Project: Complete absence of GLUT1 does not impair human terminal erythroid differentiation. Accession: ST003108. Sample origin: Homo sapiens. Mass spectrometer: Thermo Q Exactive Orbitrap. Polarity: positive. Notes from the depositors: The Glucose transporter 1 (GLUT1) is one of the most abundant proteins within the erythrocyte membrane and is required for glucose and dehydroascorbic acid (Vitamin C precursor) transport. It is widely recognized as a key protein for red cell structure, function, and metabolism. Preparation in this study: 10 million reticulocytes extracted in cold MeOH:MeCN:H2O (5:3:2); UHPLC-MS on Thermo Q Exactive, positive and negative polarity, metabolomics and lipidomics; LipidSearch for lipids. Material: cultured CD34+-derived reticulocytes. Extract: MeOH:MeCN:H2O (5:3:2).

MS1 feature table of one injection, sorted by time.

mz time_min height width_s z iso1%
447.1166 0.45 7.8e3 6 - -
121.0287 0.46 8.1e3 11 - -
142.1195 0.46 7.9e3 4 - -
86.5063 0.46 1.1e4 20 - -
70.9587 0.46 9.5e3 11 - -
221.1535 0.46 8.7e3 9 - -
74.0690 0.46 8.1e3 6 - -
103.0394 0.46 8.0e3 5 - -
88.5038 0.46 7.9e3 3 - -
103.0506 0.47 9.0e3 10 - -
142.9386 0.47 7.8e3 9 - -
156.9906 0.48 7.9e3 3 - -
185.9838 0.48 7.1e3 4 - -
91.0579 0.50 1.1e4 4 - -
324.2166 0.50 1.0e4 13 - -
122.0604 0.50 9.2e3 25 - -
295.1177 0.51 5.2e4 4 - -
297.1152 0.51 2.8e4 4 - -
90.0086 0.51 2.9e4 6 - -
329.0954 0.51 2.8e4 3 - -
331.0926 0.52 2.5e4 3 - -
303.1474 0.53 1.3e5 2 - -
293.1186 0.53 9.0e4 3 - -
256.1341 0.53 6.2e4 2 - -
292.1109 0.53 2.7e4 2 - -
186.1963 0.53 1.3e5 4 1 14
90.0091 0.53 5.9e4 3 - -
88.5097 0.53 4.0e4 4 - -
287.1751 0.53 3.9e4 2 - -
246.0897 0.53 3.4e4 2 - -
302.1395 0.53 3.2e4 2 - -
128.5710 0.53 3.1e4 3 - -
371.1345 0.53 2.5e4 1 - -
68.0504 0.53 1.4e4 3 - -
217.2387 0.53 1.3e4 1 - -
71.5755 0.54 2.0e5 3 - -
102.6173 0.54 1.9e5 3 - -
65.0739 0.54 9.9e4 3 - -
80.0887 0.54 6.2e4 3 - -
91.5053 0.54 5.3e4 4 - -
102.6143 0.54 3.1e4 3 - -
141.1385 0.55 2.3e5 4 1 8
70.0660 0.55 1.4e5 4 - -
78.0816 0.55 1.3e5 4 - -
90.5076 0.55 1.3e5 4 - -
75.0925 0.55 1.1e5 4 - -
307.6527 0.55 9.9e4 3 2 33
261.1689 0.55 9.9e4 2 - -
205.4377 0.55 6.0e4 2 - -
68.9943 0.55 5.8e4 4 - -
503.3181 0.55 5.2e4 3 - -
263.1660 0.55 4.3e4 1 - -
165.1128 0.55 3.9e4 2 - -
291.6396 0.55 2.0e4 2 - -
308.1334 0.55 1.9e4 2 - -
263.1463 0.55 2.4e5 3 2 18
214.1399 0.55 2.3e5 2 - -
172.1807 0.55 2.2e5 4 1 12
243.6496 0.55 1.4e5 3 2 32
385.1778 0.55 1.0e5 2 - -
127.1231 0.55 1.0e5 4 - -
115.9644 0.55 9.8e4 2 - -
255.9387 0.55 7.1e4 2 - -
183.1490 0.55 6.4e4 3 - -
162.4408 0.55 6.0e4 3 - -
234.1810 0.55 4.8e4 2 - -
229.0987 0.55 4.7e4 1 - -
297.1347 0.55 4.5e4 1 - -
116.9622 0.55 4.0e4 2 - -
113.1095 0.55 3.8e4 3 - -
246.1193 0.55 3.8e4 1 - -
221.1240 0.55 3.4e4 2 - -
129.5761 0.55 3.4e4 2 - -
216.1375 0.55 2.8e4 1 - -
200.9727 0.56 2.1e5 2 1 23
141.0064 0.56 1.2e5 2 - -
218.9834 0.56 1.0e5 2 - -
124.0413 0.56 8.6e4 2 - -
268.9477 0.56 7.8e4 1 - -
89.1080 0.56 6.8e4 4 - -
98.0969 0.56 6.3e4 4 - -
244.9465 0.56 5.5e4 2 - -
159.0138 0.56 4.8e4 1 - -
343.1445 0.56 4.2e4 1 - -
150.0990 0.56 4.1e4 1 - -
94.5921 0.56 4.1e4 2 - -
136.0243 0.56 3.3e4 1 - -
258.1445 0.56 3.0e4 2 - -
232.9226 0.56 2.9e4 1 - -
99.6024 0.56 2.6e4 2 - -
119.9878 0.56 2.5e4 1 - -
161.0294 0.56 2.4e4 1 - -
243.1578 0.56 2.3e4 2 - -
101.1078 0.56 2.0e4 3 - -
94.5460 0.56 2.4e5 2 - -
95.0444 0.56 2.3e5 2 - -
149.5973 0.56 2.1e5 2 - -
68.9830 0.56 1.6e5 2 - -
123.0792 0.56 1.4e5 3 - -
71.5316 0.56 1.4e5 1 - -
86.9934 0.56 1.4e5 2 - -
305.1477 0.56 1.4e5 1 - -
94.5473 0.56 1.2e5 2 - -
188.1154 0.56 1.2e5 3 - -
124.0245 0.56 1.1e5 2 - -
117.9907 0.56 8.1e4 2 - -
265.0152 0.56 8.0e4 2 - -
142.0349 0.56 7.5e4 2 - -
75.0331 0.56 6.7e4 2 - -
143.0037 0.56 6.7e4 1 - -
91.0147 0.56 5.9e4 2 - -
89.5455 0.56 5.3e4 2 - -
307.1431 0.56 5.1e4 1 - -
144.9569 0.56 4.9e4 2 - -
118.0352 0.56 4.7e4 2 - -
86.0971 0.56 4.7e4 4 - -
86.0790 0.56 3.9e4 3 - -
187.6232 0.56 3.8e4 2 - -
165.0509 0.56 3.8e4 1 - -
66.0198 0.56 3.7e4 2 - -
65.0120 0.56 3.5e4 2 - -
178.6181 0.56 3.0e4 2 - -
80.5404 0.56 2.9e4 1 - -
116.0709 0.57 1.7e5 2 - -
250.9497 0.57 1.4e5 1 - -
268.9601 0.57 9.4e4 1 - -
339.1849 0.57 6.8e4 2 - -
139.0978 0.57 6.8e4 3 - -
80.0351 0.57 3.7e4 2 - -
67.0551 0.57 2.9e4 3 - -
133.0972 0.57 1.3e5 2 - -
198.0872 0.57 5.8e4 2 - -
114.0609 0.57 5.7e4 2 - -
117.1025 0.57 5.1e4 2 - -
115.1233 0.57 4.2e4 3 - -
544.8936 0.58 2.1e5 2 - -
476.9062 0.58 1.9e5 2 - -
612.8807 0.58 1.6e5 2 - -
304.8922 0.58 1.5e5 2 - -
177.0609 0.58 1.3e5 2 - -
680.8682 0.58 1.3e5 1 - -
147.1622 0.58 1.2e5 4 - -
764.8288 0.58 8.6e4 1 - -
135.0028 0.58 8.4e4 2 - -
220.9305 0.58 7.6e4 1 - -
130.1357 0.58 6.3e4 5 - -
356.9053 0.59 1.8e5 2 - -
628.8549 0.59 1.5e5 1 - -
492.8801 0.59 1.5e5 1 - -
440.8668 0.59 1.5e5 1 - -
560.8675 0.59 1.4e5 1 - -
169.0946 0.59 1.4e5 2 - -
696.8417 0.59 1.2e5 1 - -
198.1962 0.59 6.7e4 4 - -
320.8668 0.59 6.0e4 1 - -
236.9051 0.59 5.6e4 1 - -
218.1862 0.59 4.1e4 3 - -
760.8179 0.59 2.4e5 1 - -
836.7902 0.59 2.4e5 1 - -
834.7466 0.59 2.3e5 1 - -
480.8344 0.59 2.2e5 2 - -
862.7975 0.59 2.0e5 1 - -
684.8423 0.59 1.9e5 1 - -
912.7668 0.59 1.9e5 1 - -
752.8296 0.59 1.9e5 1 - -
820.8165 0.59 1.8e5 1 - -
200.0405 0.59 1.8e5 2 - -
828.8054 0.59 1.6e5 1 1 38
820.7701 0.59 1.5e5 1 - -
298.1870 0.59 1.5e5 4 - -
178.0586 0.59 1.4e5 3 - -
752.7839 0.59 1.4e5 1 - -
888.8043 0.59 1.3e5 1 - -
896.7923 0.59 1.3e5 2 - -
312.9100 0.59 9.8e4 1 - -
413.2659 0.59 6.9e4 3 - -
676.8558 0.59 5.9e4 1 - -
193.0348 0.59 4.5e4 1 - -
698.7739 0.60 2.4e5 2 - -
290.8467 0.60 2.1e5 1 - -
158.1651 0.60 2.1e5 4 - -
623.0061 0.60 2.0e5 1 - -
844.7800 0.60 1.8e5 1 - -
902.7342 0.60 1.8e5 1 - -
638.9800 0.60 1.8e5 1 - -
328.8840 0.60 1.7e5 1 - -
548.8227 0.60 1.4e5 2 - -
616.8088 0.60 1.4e5 1 - -
706.9675 0.60 8.7e4 1 - -
126.9209 0.60 6.7e4 1 - -
195.0990 0.60 5.2e4 2 - -
630.7863 0.60 2.1e5 2 - -
151.9510 0.61 2.2e5 1 - -
229.1546 0.61 2.4e5 4 - -
165.9877 0.61 2.3e5 2 - -
192.9986 0.61 2.3e5 3 - -
100.9175 0.61 2.2e5 2 - -
156.0421 0.61 2.2e5 3 - -
238.0449 0.61 1.7e5 2 - -
360.9964 0.61 1.1e5 1 - -
124.0961 0.61 9.5e4 3 - -
260.0269 0.61 8.6e4 2 - -
476.9137 0.62 2.4e5 1 - -
228.8130 0.62 2.4e5 3 - -
588.8368 0.62 2.3e5 1 - -
546.8516 0.62 2.2e5 1 - -
592.8303 0.62 2.2e5 2 - -
534.8720 0.62 2.2e5 1 - -
604.8105 0.62 1.9e5 1 - -
666.7625 0.62 1.8e5 1 - -
514.9039 0.62 1.8e5 1 - -
550.8460 0.62 1.6e5 2 - -
281.0557 0.62 1.5e5 2 - -
244.7868 0.62 1.5e5 2 - -
603.1052 0.62 1.4e5 1 - -
492.8874 0.62 1.4e5 2 - -
402.9804 0.62 1.3e5 1 - -
199.9905 0.62 1.3e5 3 - -
518.8985 0.62 1.3e5 1 - -
564.8227 0.62 1.3e5 1 - -
460.9868 0.62 1.2e5 3 - -
506.8644 0.62 1.1e5 2 - -
504.8670 0.62 9.6e4 2 - -
273.9228 0.62 9.4e4 2 - -
448.6673 0.62 2.4e5 1 - -
302.7452 0.62 2.4e5 2 - -
207.9982 0.62 2.2e5 2 - -
464.6414 0.62 2.2e5 2 - -
332.7500 0.62 2.2e5 2 - -
608.8043 0.62 2.2e5 2 - -
200.8590 0.62 2.1e5 2 - -
88.0400 0.62 2.1e5 4 - -
328.7559 0.62 2.1e5 2 - -
246.7839 0.62 2.0e5 2 - -
229.9801 0.62 2.0e5 2 - -
346.7270 0.62 1.9e5 2 - -
306.7396 0.62 1.9e5 2 - -
402.6884 0.62 1.9e5 2 - -
422.6566 0.62 1.8e5 2 - -
466.6385 0.62 1.8e5 2 - -
101.0714 0.62 1.8e5 2 - -
478.6184 0.62 1.8e5 1 - -
441.1509 0.62 1.7e5 2 - -
737.2846 0.62 1.7e5 1 - -
386.7143 0.62 1.7e5 2 - -
372.7377 0.62 1.7e5 1 - -
524.5970 0.62 1.7e5 2 - -
476.9609 0.62 1.6e5 3 - -
287.2439 0.62 1.6e5 2 - -
383.1158 0.62 1.6e5 2 - -
520.6021 0.62 1.6e5 1 - -
374.7348 0.62 1.6e5 2 - -
480.6153 0.62 1.6e5 2 - -
408.6799 0.62 1.6e5 2 - -
312.7819 0.62 1.5e5 2 - -
287.9386 0.62 1.5e5 2 - -
365.1053 0.62 1.5e5 2 - -
622.7812 0.62 1.5e5 1 - -
348.7242 0.62 1.5e5 2 - -
312.7948 0.62 1.4e5 6 - -
271.9645 0.62 1.4e5 2 - -
450.6643 0.62 1.4e5 2 - -
638.5162 0.62 1.3e5 1 - -
536.5763 0.62 1.3e5 2 - -
596.5313 0.62 1.3e5 1 - -
418.6622 0.62 1.3e5 2 - -
193.9826 0.62 1.3e5 3 - -
538.5736 0.62 1.3e5 2 - -
276.7889 0.62 1.3e5 2 - -
362.7009 0.62 1.3e5 2 - -
186.0162 0.62 1.2e5 1 - -
424.6536 0.62 1.1e5 1 - -
640.5131 0.62 9.8e4 1 - -
598.5289 0.62 9.7e4 2 - -
344.7298 0.62 9.5e4 2 - -
432.6929 0.62 9.4e4 1 - -
260.8146 0.62 8.9e4 2 - -
308.7367 0.62 7.8e4 2 - -
760.6972 0.62 7.6e4 2 - -
320.7165 0.62 6.7e4 2 - -
412.7381 0.62 6.2e4 2 - -
221.0421 0.63 2.3e5 2 - -
214.0060 0.63 2.2e5 2 - -
522.5997 0.63 2.1e5 1 - -
298.8181 0.63 1.9e5 5 - -
263.0735 0.63 1.9e5 3 - -
240.8595 0.63 1.6e5 7 - -
504.6277 0.63 1.4e5 1 - -
580.5570 0.63 1.4e5 1 - -
215.9644 0.63 1.3e5 3 - -
316.7762 0.63 1.3e5 2 - -
392.7058 0.63 1.2e5 2 - -
540.5706 0.63 1.2e5 1 - -
356.7766 0.63 1.1e5 4 - -
292.7629 0.63 1.0e5 2 - -
142.9005 0.63 9.6e4 2 - -
414.7352 0.63 9.3e4 3 - -
534.9197 0.63 7.0e4 3 - -
245.9541 0.63 6.5e4 2 - -
133.0739 0.64 2.2e5 2 - -
114.0665 0.64 1.7e5 2 - -
136.0481 0.64 1.4e5 2 - -
154.0586 0.64 1.3e5 2 - -
351.0683 0.64 1.0e5 2 - -
253.0850 0.64 9.7e4 3 - -
216.0629 0.64 9.5e4 3 - -
318.9695 0.64 8.9e4 2 - -
478.9578 0.64 6.0e4 2 - -
249.0717 0.64 5.0e4 3 - -
249.1554 0.64 4.8e4 1 - -
686.0978 0.65 1.8e5 1 - -
178.0709 0.65 1.6e5 3 - -
411.2962 0.65 1.5e5 2 - -
69.0708 0.65 1.3e5 5 - -
280.8470 0.65 1.3e5 5 - -
372.7505 0.65 1.1e5 4 - -
335.0944 0.65 1.1e5 2 - -
274.8390 0.65 8.8e4 3 - -
189.1233 0.65 8.7e4 3 - -
381.0464 0.65 7.8e4 6 - -
127.0391 0.65 6.7e4 10 - -
434.9764 0.65 6.2e4 5 - -
428.7123 0.65 6.1e4 2 - -
328.7686 0.65 5.8e4 3 - -
258.8649 0.65 5.7e4 3 - -
97.0290 0.65 5.5e4 3 - -
87.0448 0.65 4.4e4 5 - -
386.0259 0.65 2.2e5 1 - -
80.0503 0.65 2.2e5 2 - -
254.8362 0.65 2.0e5 6 - -
408.0079 0.65 1.8e5 1 - -
138.0550 0.65 1.4e5 2 - -
212.8517 0.65 1.3e5 8 - -
314.7919 0.65 1.2e5 5 - -
136.0618 0.65 1.2e5 3 - -
198.8759 0.65 1.1e5 9 - -
100.0762 0.65 1.0e5 7 - -
586.1686 0.65 9.8e4 2 - -
186.0760 0.65 7.3e4 2 - -
276.8361 0.65 6.5e4 5 - -
216.8806 0.65 5.0e4 4 - -
134.0271 0.66 1.2e5 1 - -
214.6468 0.66 1.2e5 2 - -
428.2864 0.66 1.1e5 2 - -
101.0602 0.66 9.5e4 2 - -
144.1019 0.66 1.3e5 2 - -
231.0973 0.66 1.2e5 2 - -
384.1907 0.66 1.0e5 1 - -
371.0367 0.66 6.7e4 2 - -
85.0291 0.67 2.4e5 2 - -
568.1712 0.67 2.4e5 1 - -
174.8959 0.67 2.4e5 7 - -
384.0023 0.67 2.4e5 1 - -
338.1011 0.67 2.3e5 1 - -
447.9690 0.67 2.2e5 1 - -
252.9719 0.67 2.1e5 3 - -
344.0906 0.67 2.0e5 1 - -
320.0906 0.67 2.0e5 1 - -
369.2128 0.67 2.0e5 1 - -
178.9926 0.67 1.9e5 2 - -
396.1431 0.67 1.9e5 1 - -
360.0324 0.67 1.9e5 1 - -
306.0928 0.67 1.8e5 2 - -
150.0549 0.67 1.7e5 2 - -
635.1408 0.67 1.7e5 1 - -
136.0757 0.67 1.7e5 2 - -
145.0495 0.67 1.6e5 2 - -
431.9953 0.67 1.6e5 1 - -
137.0458 0.67 1.6e5 1 - -
195.0028 0.67 1.4e5 8 - -
290.1886 0.67 1.4e5 1 - -
590.1534 0.67 1.4e5 1 - -
247.1663 0.67 1.3e5 1 - -
182.9020 0.67 1.3e5 8 - -
380.1481 0.67 1.2e5 3 - -
323.0111 0.67 1.2e5 4 - -
450.0312 0.67 1.2e5 1 - -
118.1229 0.67 1.2e5 1 - -
349.0551 0.67 1.2e5 1 - -
258.9797 0.67 1.2e5 1 - -
509.9692 0.67 1.1e5 1 - -
123.0442 0.67 1.1e5 2 - -
382.0140 0.67 1.0e5 1 - -
360.0831 0.67 1.0e5 1 - -
95.0861 0.67 1.0e5 3 - -
230.1518 0.67 9.9e4 1 - -
230.9899 0.67 9.8e4 1 - -
120.9664 0.67 9.5e4 10 - -
313.0638 0.67 9.2e4 1 - -
173.0210 0.67 9.1e4 8 - -
449.9661 0.67 9.0e4 1 - -
435.2811 0.67 8.9e4 1 - -
263.9349 0.67 8.8e4 1 - -
168.0655 0.67 8.3e4 1 - -
493.9955 0.67 8.3e4 1 - -
139.0502 0.67 8.2e4 2 - -
108.0812 0.67 8.1e4 1 - -
158.0924 0.67 8.0e4 1 - -
357.2131 0.67 7.8e4 1 - -
466.0055 0.67 7.4e4 1 - -
